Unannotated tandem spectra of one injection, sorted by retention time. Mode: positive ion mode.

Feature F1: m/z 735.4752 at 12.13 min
pk 121.957 0.131; pk 133.977 0.086; pk 151.091 0.133; pk 198.952 0.116; pk 203.098 0.099; pk 273.191 0.123; pk 326.129 0.088; pk 444.160 0.093; pk 457.979 0.116; pk 473.977 0.106; pk 478.984 0.104; pk 489.316 0.109; pk 540.699 0.138; pk 553.893 0.111; pk 587.560 0.086; pk 631.461 0.100; pk 667.459 0.093; pk 713.001 0.095; pk 720.895 0.090; pk 733.517 0.112; pk 733.633 0.125; pk 735.476 1.000

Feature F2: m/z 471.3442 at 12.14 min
pk 193.929 0.066; pk 216.949 0.068; pk 221.994 0.097; pk 233.016 0.075; pk 261.234 0.092; pk 304.988 0.075; pk 305.098 0.094; pk 307.077 0.074; pk 355.314 0.075; pk 373.210 0.094; pk 379.113 0.078; pk 379.319 0.074; pk 385.000 0.103; pk 389.978 0.095; pk 404.983 0.071; pk 407.282 0.068; pk 425.301 0.125; pk 427.280 0.086; pk 433.041 0.094; pk 464.889 0.077; pk 469.246 0.071; pk 471.344 1.000

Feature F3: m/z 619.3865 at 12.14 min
pk 83.041 0.080; pk 115.968 0.066; pk 159.052 0.080; pk 168.015 0.091; pk 232.982 0.066; pk 239.161 0.064; pk 247.000 0.087; pk 247.904 0.067; pk 263.817 0.070; pk 268.829 0.076; pk 269.958 0.082; pk 289.970 0.073; pk 397.041 0.081; pk 415.976 0.070; pk 416.246 0.068; pk 540.023 0.110; pk 558.034 0.074; pk 563.438 0.093; pk 565.379 0.067; pk 573.381 0.092; pk 617.427 0.200; pk 619.385 1.000

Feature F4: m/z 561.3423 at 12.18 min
pk 121.066 0.076; pk 147.059 0.101; pk 161.147 0.086; pk 197.095 0.085; pk 254.994 0.074; pk 282.290 0.648; pk 295.852 0.074; pk 299.316 0.105; pk 309.335 0.148; pk 310.322 0.454; pk 310.370 0.091; pk 327.346 0.301; pk 338.359 0.084; pk 347.148 0.083; pk 438.240 0.078; pk 457.278 0.095; pk 515.335 0.152; pk 536.382 0.075; pk 559.396 0.481; pk 559.539 0.513; pk 559.654 0.079; pk 561.344 1.000

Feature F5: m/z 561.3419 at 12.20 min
pk 90.989 0.078; pk 151.154 0.092; pk 189.065 0.074; pk 249.047 0.075; pk 267.276 0.080; pk 281.306 0.124; pk 282.287 0.647; pk 289.008 0.075; pk 299.316 0.201; pk 309.339 0.099; pk 310.322 0.598; pk 327.343 0.217; pk 373.125 0.076; pk 397.119 0.092; pk 458.292 0.075; pk 479.006 0.074; pk 515.335 0.079; pk 516.336 0.116; pk 530.367 0.111; pk 559.394 1.000; pk 559.528 0.725; pk 561.341 0.983

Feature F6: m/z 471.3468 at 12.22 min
pk 91.055 0.089; pk 115.967 0.141; pk 133.085 0.102; pk 163.002 0.118; pk 168.995 0.088; pk 179.826 0.083; pk 187.001 0.086; pk 196.983 0.077; pk 241.132 0.080; pk 245.025 0.085; pk 250.165 0.077; pk 322.977 0.082; pk 329.155 0.094; pk 350.183 0.085; pk 369.237 0.092; pk 388.212 0.078; pk 405.982 0.092; pk 426.310 0.098; pk 427.304 0.086; pk 429.014 0.091; pk 452.671 0.100; pk 471.346 1.000

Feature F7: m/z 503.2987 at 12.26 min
pk 139.984 0.065; pk 172.131 0.058; pk 186.108 0.071; pk 299.167 0.108; pk 300.037 0.053; pk 319.144 0.067; pk 328.106 0.066; pk 333.984 0.056; pk 340.185 0.056; pk 347.220 0.060; pk 375.308 0.065; pk 399.241 0.140; pk 400.278 0.062; pk 409.945 0.053; pk 411.285 0.055; pk 419.006 0.052; pk 457.297 0.282; pk 458.378 0.070; pk 459.304 0.065; pk 461.012 0.061; pk 501.354 0.061; pk 503.296 1.000

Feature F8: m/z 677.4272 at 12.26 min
pk 107.968 0.081; pk 125.026 0.088; pk 155.023 0.100; pk 180.170 0.086; pk 182.231 0.089; pk 197.125 0.116; pk 221.937 0.091; pk 242.895 0.099; pk 249.162 0.096; pk 255.179 0.094; pk 262.262 0.080; pk 265.209 0.086; pk 321.139 0.100; pk 344.990 0.088; pk 369.000 0.100; pk 425.100 0.086; pk 509.017 0.080; pk 631.500 0.083; pk 632.427 0.151; pk 652.977 0.081; pk 675.456 0.170; pk 677.425 1.000

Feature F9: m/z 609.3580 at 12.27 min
pk 81.106 0.064; pk 87.049 0.093; pk 117.970 0.091; pk 162.208 0.080; pk 184.897 0.094; pk 197.114 0.069; pk 269.223 0.067; pk 282.284 0.067; pk 314.255 0.067; pk 352.310 0.066; pk 441.958 0.064; pk 480.394 0.068; pk 487.334 0.069; pk 554.009 0.077; pk 588.406 0.108; pk 588.899 0.077; pk 588.944 0.079; pk 589.398 0.082; pk 606.715 0.067; pk 607.337 0.342; pk 607.554 0.085; pk 609.355 1.000

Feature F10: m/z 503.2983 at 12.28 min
pk 101.079 0.088; pk 117.964 0.133; pk 144.993 0.072; pk 166.110 0.074; pk 167.070 0.097; pk 169.039 0.095; pk 183.070 0.062; pk 227.995 0.065; pk 260.129 0.087; pk 265.151 0.062; pk 306.362 0.072; pk 399.249 0.092; pk 415.247 0.075; pk 416.244 0.083; pk 430.705 0.080; pk 436.015 0.083; pk 455.344 0.068; pk 457.288 0.221; pk 458.292 0.174; pk 501.300 0.087; pk 501.352 0.163; pk 503.298 1.000

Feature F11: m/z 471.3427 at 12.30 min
pk 115.967 0.094; pk 117.962 0.089; pk 163.017 0.104; pk 184.865 0.091; pk 195.001 0.102; pk 225.135 0.083; pk 289.015 0.081; pk 293.759 0.096; pk 304.170 0.096; pk 310.324 0.087; pk 314.992 0.093; pk 315.176 0.087; pk 320.901 0.091; pk 336.069 0.083; pk 357.208 0.126; pk 366.930 0.111; pk 388.208 0.083; pk 390.978 0.081; pk 399.233 0.094; pk 405.193 0.098; pk 423.986 0.091; pk 471.345 1.000

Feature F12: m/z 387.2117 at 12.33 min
pk 115.966 0.092; pk 118.966 0.089; pk 121.105 0.082; pk 122.974 0.091; pk 172.171 0.074; pk 189.013 0.076; pk 197.061 0.076; pk 247.071 0.108; pk 252.124 0.103; pk 253.022 0.084; pk 283.157 0.099; pk 295.199 0.103; pk 311.906 0.086; pk 319.233 0.082; pk 324.337 0.077; pk 341.203 0.432; pk 342.047 0.128; pk 343.239 0.079; pk 384.352 0.072; pk 385.081 0.096; pk 385.269 0.318; pk 387.211 1.000

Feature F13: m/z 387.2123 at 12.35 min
pk 62.945 0.089; pk 97.106 0.105; pk 101.076 0.105; pk 153.929 0.105; pk 168.079 0.086; pk 198.073 0.091; pk 214.036 0.073; pk 217.174 0.071; pk 221.994 0.069; pk 241.111 0.095; pk 242.292 0.085; pk 283.163 0.117; pk 284.186 0.088; pk 295.195 0.135; pk 300.207 0.107; pk 318.968 0.078; pk 341.203 0.313; pk 342.205 0.244; pk 359.211 0.082; pk 385.268 0.363; pk 385.305 0.163; pk 387.211 1.000

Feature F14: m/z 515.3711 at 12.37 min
pk 52.948 0.072; pk 158.957 0.074; pk 178.938 0.080; pk 191.190 0.069; pk 192.942 0.105; pk 203.096 0.072; pk 255.056 0.070; pk 256.276 0.070; pk 271.129 0.081; pk 274.188 0.069; pk 301.003 0.091; pk 304.064 0.078; pk 314.168 0.077; pk 373.199 0.077; pk 380.233 0.081; pk 398.805 0.069; pk 458.392 0.084; pk 469.325 0.072; pk 470.336 0.083; pk 474.051 0.077; pk 495.263 0.073; pk 515.372 1.000

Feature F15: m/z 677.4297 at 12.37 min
pk 145.089 0.152; pk 158.999 0.160; pk 184.963 0.152; pk 246.060 0.130; pk 282.864 0.124; pk 285.817 0.124; pk 322.221 0.154; pk 349.218 0.113; pk 417.248 0.124; pk 419.260 0.117; pk 443.056 0.113; pk 477.242 0.113; pk 534.946 0.107; pk 535.365 0.115; pk 551.350 0.150; pk 619.065 0.113; pk 625.298 0.109; pk 629.970 0.150; pk 632.422 0.188; pk 652.969 0.111; pk 658.023 0.111; pk 677.430 1.000

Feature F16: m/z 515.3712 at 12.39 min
pk 90.060 0.082; pk 117.960 0.085; pk 118.984 0.092; pk 158.131 0.101; pk 163.150 0.076; pk 176.933 0.083; pk 201.205 0.076; pk 207.048 0.076; pk 212.113 0.092; pk 219.042 0.107; pk 242.292 0.083; pk 255.282 0.098; pk 284.968 0.092; pk 430.938 0.082; pk 446.250 0.080; pk 468.932 0.080; pk 470.453 0.089; pk 473.117 0.088; pk 512.529 0.077; pk 513.360 0.094; pk 513.442 0.117; pk 515.370 1.000

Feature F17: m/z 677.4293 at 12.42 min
pk 90.980 0.130; pk 133.104 0.112; pk 146.917 0.103; pk 175.135 0.125; pk 179.923 0.095; pk 216.074 0.101; pk 239.171 0.121; pk 369.044 0.123; pk 428.342 0.099; pk 493.283 0.106; pk 509.212 0.094; pk 513.122 0.152; pk 539.014 0.105; pk 564.316 0.097; pk 592.208 0.117; pk 635.040 0.121; pk 638.019 0.099; pk 641.438 0.094; pk 652.454 0.123; pk 675.229 0.090; pk 675.464 0.092; pk 677.433 1.000

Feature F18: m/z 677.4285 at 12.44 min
pk 107.088 0.114; pk 117.092 0.092; pk 131.041 0.108; pk 132.992 0.211; pk 154.994 0.119; pk 172.983 0.112; pk 277.156 0.094; pk 316.201 0.105; pk 387.008 0.099; pk 405.007 0.105; pk 433.058 0.097; pk 454.371 0.097; pk 473.281 0.090; pk 497.079 0.094; pk 510.882 0.112; pk 559.396 0.092; pk 573.396 0.105; pk 609.371 0.117; pk 632.414 0.139; pk 658.324 0.105; pk 675.032 0.094; pk 677.431 1.000

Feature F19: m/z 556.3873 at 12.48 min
pk 87.045 0.631; pk 123.054 0.459; pk 133.091 0.406; pk 140.072 0.414; pk 147.070 0.774; pk 153.060 0.384; pk 204.152 0.384; pk 217.806 0.376; pk 238.956 0.391; pk 261.183 0.436; pk 286.972 0.368; pk 311.304 0.428; pk 421.108 0.368; pk 438.983 0.414; pk 452.315 0.406; pk 485.264 0.368; pk 505.506 0.436; pk 515.978 0.571; pk 536.255 0.368; pk 536.868 0.421; pk 553.364 1.000; pk 553.864 0.752

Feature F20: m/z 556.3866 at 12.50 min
pk 87.049 0.949; pk 88.081 0.936; pk 89.062 0.846; pk 115.963 0.705; pk 117.999 0.910; pk 133.088 0.885; pk 161.090 0.872; pk 217.996 0.885; pk 223.047 0.718; pk 242.083 0.692; pk 261.174 0.692; pk 267.008 0.705; pk 271.280 0.897; pk 283.203 0.769; pk 313.972 0.782; pk 351.235 0.718; pk 354.084 0.756; pk 355.166 0.808; pk 372.114 0.833; pk 486.991 1.000; pk 531.865 0.731; pk 554.384 0.795

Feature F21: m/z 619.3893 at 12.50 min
pk 115.972 0.077; pk 117.967 0.068; pk 164.027 0.063; pk 185.952 0.068; pk 195.108 0.071; pk 230.079 0.064; pk 246.932 0.059; pk 295.183 0.059; pk 364.977 0.056; pk 393.980 0.064; pk 453.246 0.066; pk 455.382 0.065; pk 456.094 0.059; pk 473.278 0.056; pk 477.978 0.056; pk 478.017 0.099; pk 515.324 0.134; pk 515.590 0.064; pk 573.497 0.065; pk 616.585 0.064; pk 617.422 0.063; pk 619.388 1.000

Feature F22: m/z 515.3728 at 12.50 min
pk 115.965 0.094; pk 151.150 0.089; pk 181.083 0.112; pk 187.993 0.089; pk 211.061 0.114; pk 216.177 0.091; pk 231.103 0.102; pk 243.018 0.112; pk 265.037 0.088; pk 267.050 0.093; pk 283.292 0.107; pk 289.264 0.094; pk 349.007 0.107; pk 375.154 0.089; pk 409.007 0.089; pk 469.330 0.198; pk 469.381 0.094; pk 473.040 0.093; pk 473.300 0.094; pk 475.059 0.091; pk 489.204 0.104; pk 515.374 1.000

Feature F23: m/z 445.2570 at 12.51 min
pk 116.978 0.059; pk 140.050 0.063; pk 148.997 0.064; pk 161.030 0.069; pk 167.079 0.059; pk 223.062 0.073; pk 226.963 0.068; pk 229.058 0.068; pk 231.042 0.078; pk 304.751 0.082; pk 338.188 0.073; pk 341.205 0.259; pk 353.240 0.078; pk 353.822 0.063; pk 387.220 0.068; pk 389.273 0.061; pk 399.250 0.581; pk 400.253 0.157; pk 425.222 0.092; pk 442.446 0.068; pk 443.320 0.077; pk 445.258 1.000

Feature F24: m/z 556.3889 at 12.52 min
pk 87.049 0.703; pk 111.052 0.792; pk 119.960 0.594; pk 126.107 0.604; pk 133.087 0.544; pk 152.078 0.634; pk 180.070 0.842; pk 183.224 0.644; pk 184.890 0.525; pk 205.116 0.604; pk 226.241 0.594; pk 226.966 0.614; pk 245.011 0.544; pk 270.286 0.564; pk 287.093 0.713; pk 299.327 0.703; pk 303.015 0.594; pk 327.214 0.812; pk 352.958 0.555; pk 421.206 0.525; pk 553.355 0.653; pk 554.389 1.000

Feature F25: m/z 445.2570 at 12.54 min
pk 99.083 0.073; pk 191.042 0.087; pk 227.109 0.073; pk 240.975 0.075; pk 250.135 0.088; pk 255.140 0.088; pk 279.093 0.068; pk 286.067 0.070; pk 311.202 0.075; pk 341.206 0.175; pk 357.207 0.071; pk 371.248 0.074; pk 378.438 0.068; pk 387.107 0.077; pk 399.248 0.357; pk 400.258 0.085; pk 401.208 0.074; pk 401.252 0.081; pk 401.312 0.068; pk 443.313 0.111; pk 443.356 0.090; pk 445.257 1.000

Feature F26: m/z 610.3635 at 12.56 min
pk 87.049 0.277; pk 135.013 0.330; pk 145.035 0.314; pk 204.991 0.287; pk 283.273 0.298; pk 310.330 0.314; pk 329.172 0.277; pk 375.311 0.287; pk 392.988 0.346; pk 399.244 0.308; pk 417.262 0.282; pk 434.972 0.314; pk 446.995 0.319; pk 470.993 0.282; pk 481.021 0.314; pk 524.480 0.367; pk 534.346 0.282; pk 541.377 0.303; pk 553.901 0.308; pk 607.345 0.638; pk 608.357 0.473; pk 610.363 1.000

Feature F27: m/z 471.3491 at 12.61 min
pk 90.984 0.072; pk 104.919 0.096; pk 119.960 0.074; pk 124.159 0.085; pk 132.990 0.093; pk 183.103 0.077; pk 215.080 0.077; pk 217.144 0.088; pk 232.950 0.075; pk 261.888 0.071; pk 293.162 0.080; pk 305.259 0.074; pk 321.157 0.096; pk 332.985 0.116; pk 333.137 0.075; pk 354.088 0.066; pk 414.870 0.077; pk 425.350 0.072; pk 428.303 0.074; pk 434.986 0.071; pk 468.478 0.077; pk 471.346 1.000

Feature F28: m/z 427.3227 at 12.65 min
pk 90.976 0.072; pk 117.064 0.096; pk 133.982 0.079; pk 134.980 0.085; pk 143.914 0.093; pk 173.010 0.082; pk 190.027 0.069; pk 196.015 0.072; pk 237.901 0.070; pk 241.190 0.112; pk 246.995 0.080; pk 269.121 0.085; pk 273.131 0.090; pk 277.217 0.070; pk 321.149 0.090; pk 359.175 0.077; pk 361.965 0.103; pk 383.291 0.069; pk 409.108 0.099; pk 425.313 0.173; pk 425.391 0.069; pk 427.318 1.000

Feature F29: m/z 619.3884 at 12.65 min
pk 126.975 0.077; pk 156.021 0.073; pk 158.970 0.084; pk 167.074 0.074; pk 220.044 0.067; pk 343.245 0.070; pk 351.974 0.088; pk 375.990 0.075; pk 386.173 0.075; pk 400.242 0.080; pk 433.995 0.069; pk 437.277 0.084; pk 451.293 0.075; pk 456.006 0.087; pk 476.020 0.070; pk 531.359 0.073; pk 540.035 0.145; pk 573.377 0.108; pk 579.034 0.074; pk 616.577 0.067; pk 617.406 0.211; pk 619.388 1.000

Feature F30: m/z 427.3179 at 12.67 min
pk 61.068 0.072; pk 117.966 0.048; pk 133.977 0.067; pk 135.130 0.062; pk 155.037 0.075; pk 158.965 0.060; pk 171.083 0.076; pk 171.166 0.068; pk 172.120 0.057; pk 175.037 0.049; pk 200.994 0.056; pk 214.992 0.052; pk 249.186 0.048; pk 261.074 0.095; pk 286.181 0.066; pk 302.967 0.066; pk 329.211 0.055; pk 383.279 0.059; pk 384.280 0.047; pk 420.268 0.057; pk 425.305 0.059; pk 427.318 1.000

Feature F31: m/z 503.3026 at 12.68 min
pk 140.984 0.076; pk 158.967 0.087; pk 171.031 0.069; pk 182.979 0.072; pk 191.028 0.077; pk 219.025 0.070; pk 219.184 0.066; pk 240.005 0.066; pk 264.012 0.059; pk 291.099 0.065; pk 301.218 0.069; pk 330.128 0.067; pk 339.099 0.077; pk 341.194 0.072; pk 342.207 0.065; pk 399.260 0.136; pk 399.331 0.071; pk 411.266 0.059; pk 457.294 0.151; pk 500.788 0.059; pk 501.370 0.080; pk 503.299 1.000

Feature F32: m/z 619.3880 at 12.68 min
pk 124.004 0.126; pk 132.994 0.108; pk 143.114 0.122; pk 150.040 0.101; pk 200.986 0.121; pk 284.274 0.103; pk 299.069 0.099; pk 331.958 0.106; pk 354.956 0.148; pk 414.007 0.119; pk 415.992 0.148; pk 467.303 0.106; pk 504.300 0.104; pk 516.371 0.106; pk 540.023 0.272; pk 555.976 0.106; pk 573.375 0.142; pk 575.165 0.130; pk 578.010 0.121; pk 617.405 0.122; pk 617.439 0.146; pk 619.391 1.000

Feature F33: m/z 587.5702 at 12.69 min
pk 117.965 0.112; pk 167.076 0.107; pk 188.021 0.097; pk 192.198 0.123; pk 208.122 0.100; pk 223.083 0.100; pk 232.171 0.104; pk 245.126 0.109; pk 283.153 0.088; pk 309.137 0.100; pk 345.107 0.090; pk 370.892 0.091; pk 377.240 0.098; pk 396.100 0.104; pk 399.756 0.112; pk 403.661 0.090; pk 433.030 0.107; pk 517.376 0.091; pk 558.050 0.086; pk 565.929 0.095; pk 566.388 0.098; pk 587.568 1.000

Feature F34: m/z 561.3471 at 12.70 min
pk 135.010 0.065; pk 183.078 0.060; pk 185.898 0.066; pk 226.155 0.067; pk 232.126 0.078; pk 235.906 0.075; pk 281.026 0.062; pk 281.303 0.066; pk 282.298 0.079; pk 284.308 0.060; pk 327.353 0.070; pk 338.847 0.069; pk 396.110 0.064; pk 469.321 0.066; pk 471.261 0.079; pk 479.096 0.156; pk 499.891 0.098; pk 515.337 0.202; pk 536.878 0.077; pk 559.405 0.498; pk 559.531 0.303; pk 561.348 1.000

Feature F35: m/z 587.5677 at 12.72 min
pk 115.970 0.093; pk 117.965 0.127; pk 159.123 0.107; pk 181.118 0.120; pk 204.999 0.091; pk 215.022 0.088; pk 226.966 0.094; pk 283.270 0.107; pk 316.195 0.100; pk 319.143 0.110; pk 341.223 0.101; pk 383.295 0.093; pk 418.148 0.084; pk 419.031 0.088; pk 451.010 0.091; pk 455.246 0.082; pk 456.023 0.084; pk 501.060 0.101; pk 548.967 0.084; pk 556.806 0.086; pk 584.649 0.096; pk 587.570 1.000

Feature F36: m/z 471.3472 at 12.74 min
pk 108.896 0.150; pk 127.026 0.084; pk 175.048 0.088; pk 207.131 0.086; pk 216.084 0.088; pk 217.067 0.091; pk 237.003 0.090; pk 249.120 0.107; pk 255.016 0.117; pk 261.035 0.110; pk 307.130 0.090; pk 363.805 0.103; pk 378.762 0.086; pk 386.988 0.100; pk 389.963 0.105; pk 405.989 0.103; pk 409.791 0.098; pk 425.234 0.128; pk 425.319 0.109; pk 429.298 0.100; pk 469.335 0.148; pk 471.349 1.000

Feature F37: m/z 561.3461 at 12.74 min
pk 132.990 0.144; pk 139.083 0.089; pk 200.091 0.108; pk 261.026 0.113; pk 273.107 0.091; pk 279.003 0.127; pk 310.312 0.149; pk 326.127 0.093; pk 328.952 0.096; pk 355.226 0.109; pk 396.101 0.094; pk 402.966 0.098; pk 453.022 0.099; pk 457.326 0.185; pk 486.293 0.106; pk 515.340 0.498; pk 536.886 0.098; pk 538.855 0.101; pk 552.339 0.096; pk 559.405 1.000; pk 559.536 0.535; pk 561.347 0.767

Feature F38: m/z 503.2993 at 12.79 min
pk 115.967 0.157; pk 123.127 0.092; pk 255.130 0.103; pk 257.112 0.109; pk 314.102 0.101; pk 332.114 0.090; pk 337.016 0.095; pk 340.994 0.096; pk 341.211 0.096; pk 353.235 0.101; pk 353.269 0.104; pk 371.247 0.106; pk 411.276 0.166; pk 422.991 0.093; pk 436.994 0.096; pk 457.298 0.293; pk 458.295 0.101; pk 463.999 0.090; pk 468.081 0.108; pk 500.178 0.146; pk 501.350 0.160; pk 503.299 1.000

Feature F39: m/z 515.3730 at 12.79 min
pk 101.077 0.108; pk 115.965 0.077; pk 117.961 0.094; pk 126.076 0.095; pk 146.037 0.097; pk 167.048 0.077; pk 210.968 0.081; pk 212.109 0.078; pk 231.871 0.090; pk 257.277 0.094; pk 275.098 0.118; pk 404.152 0.098; pk 404.352 0.084; pk 411.281 0.097; pk 427.297 0.110; pk 468.180 0.087; pk 469.332 0.149; pk 487.873 0.110; pk 495.021 0.078; pk 499.018 0.081; pk 513.299 0.081; pk 515.376 1.000

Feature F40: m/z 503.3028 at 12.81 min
pk 56.976 0.070; pk 87.045 0.089; pk 115.970 0.070; pk 141.086 0.111; pk 171.006 0.101; pk 171.024 0.080; pk 183.069 0.076; pk 191.915 0.086; pk 241.116 0.129; pk 246.133 0.068; pk 252.986 0.068; pk 340.951 0.086; pk 341.208 0.071; pk 363.700 0.107; pk 399.250 0.087; pk 453.870 0.077; pk 457.295 0.145; pk 458.296 0.126; pk 500.340 0.089; pk 501.314 0.073; pk 501.368 0.078; pk 503.302 1.000

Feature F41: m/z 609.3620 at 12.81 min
pk 87.047 0.077; pk 111.115 0.082; pk 133.015 0.074; pk 137.135 0.065; pk 160.000 0.090; pk 191.037 0.065; pk 198.030 0.082; pk 225.021 0.066; pk 257.008 0.073; pk 271.301 0.092; pk 272.980 0.078; pk 304.997 0.068; pk 315.984 0.081; pk 421.966 0.070; pk 441.963 0.069; pk 565.226 0.079; pk 577.414 0.087; pk 588.408 0.083; pk 591.312 0.079; pk 607.338 0.182; pk 607.393 0.086; pk 609.362 1.000

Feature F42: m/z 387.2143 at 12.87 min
pk 67.010 0.127; pk 117.960 0.087; pk 136.081 0.087; pk 154.072 0.086; pk 157.030 0.094; pk 175.018 0.097; pk 199.031 0.141; pk 283.161 0.215; pk 284.167 0.153; pk 296.347 0.089; pk 299.299 0.086; pk 336.198 0.087; pk 338.674 0.090; pk 341.206 0.322; pk 342.206 0.112; pk 383.730 0.095; pk 383.963 0.090; pk 385.109 0.097; pk 385.176 0.120; pk 385.268 0.446; pk 385.359 0.092; pk 387.214 1.000

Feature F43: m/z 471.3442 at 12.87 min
pk 115.971 0.114; pk 116.982 0.107; pk 164.009 0.114; pk 181.071 0.081; pk 183.070 0.086; pk 186.057 0.105; pk 246.082 0.078; pk 273.080 0.072; pk 335.247 0.075; pk 371.216 0.066; pk 371.243 0.083; pk 380.803 0.093; pk 396.752 0.068; pk 405.968 0.095; pk 409.263 0.077; pk 423.984 0.099; pk 426.324 0.068; pk 427.289 0.069; pk 429.235 0.078; pk 460.754 0.081; pk 469.358 0.114; pk 471.344 1.000

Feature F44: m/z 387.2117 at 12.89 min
pk 111.081 0.101; pk 115.970 0.082; pk 129.046 0.078; pk 129.064 0.087; pk 131.000 0.101; pk 213.130 0.088; pk 230.957 0.082; pk 247.110 0.114; pk 256.274 0.095; pk 283.163 0.221; pk 295.197 0.168; pk 299.162 0.090; pk 302.092 0.111; pk 318.958 0.098; pk 319.004 0.085; pk 319.196 0.083; pk 323.970 0.105; pk 341.204 0.668; pk 342.198 0.106; pk 359.204 0.091; pk 385.274 0.268; pk 387.213 1.000

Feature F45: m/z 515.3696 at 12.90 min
pk 76.065 0.060; pk 117.969 0.073; pk 146.990 0.057; pk 157.133 0.056; pk 212.113 0.076; pk 227.016 0.053; pk 231.108 0.069; pk 234.031 0.056; pk 284.274 0.082; pk 352.159 0.061; pk 359.031 0.065; pk 372.021 0.061; pk 411.281 0.059; pk 417.241 0.057; pk 450.064 0.053; pk 456.731 0.084; pk 469.255 0.057; pk 469.330 0.056; pk 472.339 0.056; pk 512.308 0.055; pk 513.421 0.065; pk 515.373 1.000

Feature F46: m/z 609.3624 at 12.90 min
pk 87.049 0.058; pk 95.052 0.092; pk 101.133 0.054; pk 107.969 0.074; pk 117.969 0.067; pk 122.076 0.059; pk 191.135 0.057; pk 195.097 0.067; pk 203.130 0.079; pk 232.916 0.062; pk 272.976 0.055; pk 280.932 0.062; pk 303.153 0.055; pk 417.241 0.056; pk 539.325 0.058; pk 561.388 0.096; pk 588.392 0.067; pk 589.416 0.055; pk 605.103 0.058; pk 606.418 0.055; pk 607.344 0.197; pk 609.359 1.000

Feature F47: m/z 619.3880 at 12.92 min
pk 92.062 0.075; pk 133.086 0.085; pk 181.013 0.079; pk 194.096 0.085; pk 207.151 0.075; pk 209.092 0.110; pk 216.104 0.108; pk 217.125 0.161; pk 242.980 0.112; pk 269.952 0.078; pk 289.077 0.077; pk 312.198 0.075; pk 331.965 0.079; pk 395.972 0.083; pk 413.105 0.086; pk 455.982 0.082; pk 540.026 0.151; pk 573.382 0.203; pk 582.884 0.085; pk 616.660 0.111; pk 617.472 0.094; pk 619.386 1.000

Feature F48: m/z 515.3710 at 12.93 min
pk 101.071 0.055; pk 117.962 0.061; pk 148.062 0.065; pk 162.937 0.055; pk 257.281 0.077; pk 275.138 0.067; pk 304.987 0.058; pk 317.019 0.072; pk 327.190 0.073; pk 340.190 0.055; pk 344.066 0.071; pk 377.988 0.075; pk 378.769 0.061; pk 397.814 0.056; pk 400.674 0.055; pk 411.325 0.067; pk 463.258 0.072; pk 469.335 0.086; pk 469.394 0.086; pk 470.334 0.199; pk 493.853 0.067; pk 515.370 1.000

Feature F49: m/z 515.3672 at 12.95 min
pk 90.982 0.078; pk 159.120 0.093; pk 164.113 0.096; pk 167.071 0.092; pk 181.961 0.113; pk 223.968 0.090; pk 283.319 0.079; pk 284.287 0.096; pk 288.084 0.081; pk 311.015 0.092; pk 311.320 0.098; pk 321.269 0.078; pk 333.223 0.086; pk 365.033 0.076; pk 367.811 0.092; pk 380.365 0.096; pk 400.176 0.081; pk 422.503 0.078; pk 471.570 0.111; pk 477.038 0.078; pk 493.190 0.082; pk 515.372 1.000

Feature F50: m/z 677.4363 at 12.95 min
pk 107.973 0.070; pk 118.975 0.088; pk 119.964 0.074; pk 177.131 0.087; pk 226.953 0.069; pk 273.991 0.067; pk 284.830 0.067; pk 311.008 0.070; pk 315.166 0.086; pk 343.878 0.067; pk 484.991 0.067; pk 491.016 0.071; pk 531.247 0.075; pk 538.170 0.066; pk 616.994 0.070; pk 630.459 0.067; pk 631.441 0.132; pk 632.415 0.099; pk 633.473 0.073; pk 652.979 0.070; pk 675.464 0.151; pk 677.432 1.000

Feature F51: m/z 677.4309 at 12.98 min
pk 118.973 0.089; pk 193.103 0.081; pk 203.060 0.094; pk 304.987 0.089; pk 324.961 0.079; pk 371.175 0.081; pk 373.039 0.106; pk 414.849 0.101; pk 419.030 0.096; pk 445.278 0.101; pk 454.978 0.098; pk 508.375 0.084; pk 526.362 0.084; pk 527.503 0.094; pk 573.378 0.091; pk 609.378 0.108; pk 631.422 0.132; pk 642.422 0.084; pk 656.440 0.086; pk 668.891 0.091; pk 675.493 0.134; pk 677.434 1.000

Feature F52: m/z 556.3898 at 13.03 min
pk 87.047 0.562; pk 119.014 0.581; pk 130.169 0.581; pk 133.088 0.638; pk 177.012 0.609; pk 177.118 0.609; pk 199.135 0.600; pk 268.012 0.486; pk 311.303 1.000; pk 318.933 0.514; pk 363.254 0.571; pk 371.052 0.705; pk 433.695 0.552; pk 463.010 0.495; pk 471.333 0.590; pk 496.219 0.524; pk 520.557 0.543; pk 553.333 0.552; pk 553.370 0.829; pk 553.581 0.524; pk 554.389 0.971; pk 554.444 0.495

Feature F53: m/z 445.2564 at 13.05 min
pk 107.987 0.109; pk 122.959 0.078; pk 145.068 0.078; pk 149.026 0.100; pk 163.005 0.081; pk 183.948 0.085; pk 239.032 0.081; pk 251.005 0.083; pk 252.223 0.094; pk 265.032 0.085; pk 311.313 0.079; pk 337.248 0.085; pk 341.205 0.119; pk 353.243 0.134; pk 354.258 0.106; pk 355.250 0.094; pk 399.246 0.262; pk 400.256 0.206; pk 418.459 0.078; pk 443.219 0.094; pk 443.338 0.113; pk 445.257 1.000

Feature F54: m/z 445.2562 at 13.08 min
pk 109.020 0.096; pk 115.965 0.104; pk 121.956 0.091; pk 129.107 0.124; pk 132.994 0.101; pk 133.087 0.106; pk 189.027 0.106; pk 262.943 0.091; pk 327.179 0.094; pk 335.229 0.097; pk 341.209 0.273; pk 343.351 0.102; pk 376.964 0.107; pk 378.104 0.097; pk 381.222 0.111; pk 399.083 0.094; pk 399.253 0.238; pk 400.250 0.188; pk 403.312 0.111; pk 427.326 0.084; pk 443.339 0.164; pk 445.258 1.000

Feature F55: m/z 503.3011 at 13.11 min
pk 90.976 0.057; pk 121.049 0.066; pk 123.047 0.068; pk 126.033 0.058; pk 168.085 0.059; pk 169.030 0.057; pk 184.915 0.054; pk 202.010 0.054; pk 217.996 0.065; pk 298.928 0.056; pk 312.153 0.057; pk 325.040 0.060; pk 354.121 0.058; pk 399.249 0.119; pk 399.285 0.076; pk 437.197 0.074; pk 457.295 0.296; pk 458.299 0.158; pk 462.994 0.055; pk 501.339 0.082; pk 501.412 0.096; pk 503.301 1.000

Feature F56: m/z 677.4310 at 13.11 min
pk 90.978 0.076; pk 115.974 0.079; pk 167.995 0.080; pk 244.134 0.068; pk 257.198 0.083; pk 309.052 0.065; pk 347.334 0.074; pk 349.267 0.071; pk 357.019 0.066; pk 387.220 0.066; pk 421.234 0.074; pk 449.061 0.073; pk 483.776 0.092; pk 533.326 0.079; pk 608.993 0.073; pk 630.546 0.069; pk 631.426 0.084; pk 640.463 0.076; pk 653.479 0.094; pk 669.492 0.073; pk 675.464 0.158; pk 677.430 1.000

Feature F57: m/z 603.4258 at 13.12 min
pk 101.075 0.137; pk 117.101 0.121; pk 117.965 0.138; pk 132.992 0.248; pk 177.137 0.175; pk 182.992 0.110; pk 217.143 0.196; pk 222.985 0.121; pk 263.174 0.106; pk 265.040 0.113; pk 283.280 0.135; pk 286.114 0.144; pk 287.946 0.110; pk 315.202 0.131; pk 317.295 0.110; pk 369.010 0.110; pk 372.056 0.119; pk 431.133 0.108; pk 433.299 0.108; pk 437.210 0.133; pk 543.345 0.106; pk 603.433 1.000

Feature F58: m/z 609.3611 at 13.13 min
pk 87.051 0.110; pk 174.076 0.080; pk 262.103 0.083; pk 299.073 0.088; pk 316.256 0.088; pk 319.023 0.115; pk 324.081 0.078; pk 341.274 0.086; pk 417.267 0.099; pk 443.293 0.105; pk 477.062 0.088; pk 487.325 0.081; pk 543.189 0.093; pk 552.854 0.078; pk 559.366 0.117; pk 565.902 0.094; pk 570.237 0.078; pk 588.384 0.096; pk 588.912 0.094; pk 590.215 0.112; pk 607.345 0.320; pk 609.359 1.000

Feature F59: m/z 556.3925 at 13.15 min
pk 85.932 0.438; pk 87.049 1.000; pk 117.099 0.482; pk 133.093 0.467; pk 177.124 0.401; pk 191.042 0.394; pk 309.294 0.438; pk 385.123 0.460; pk 388.983 0.525; pk 447.236 0.533; pk 457.306 0.453; pk 475.171 0.460; pk 476.980 0.431; pk 487.360 0.394; pk 491.177 0.423; pk 501.848 0.401; pk 520.342 0.409; pk 553.372 0.387; pk 553.865 0.453; pk 553.907 0.599; pk 554.351 0.584; pk 554.426 0.533

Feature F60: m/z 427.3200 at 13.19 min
pk 115.972 0.132; pk 181.088 0.090; pk 186.077 0.076; pk 189.017 0.083; pk 199.973 0.095; pk 216.075 0.090; pk 223.030 0.102; pk 227.104 0.081; pk 274.977 0.109; pk 290.960 0.106; pk 291.326 0.078; pk 300.953 0.074; pk 324.027 0.083; pk 341.208 0.078; pk 342.196 0.079; pk 360.212 0.078; pk 381.317 0.090; pk 382.307 0.072; pk 413.401 0.139; pk 425.305 0.139; pk 425.345 0.166; pk 427.319 1.000

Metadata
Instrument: maXis
Method: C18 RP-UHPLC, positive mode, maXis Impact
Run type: blank
Study: Breast Milk metabolomics - Solvent Screen - take 2
Tags: human samples, breast milk
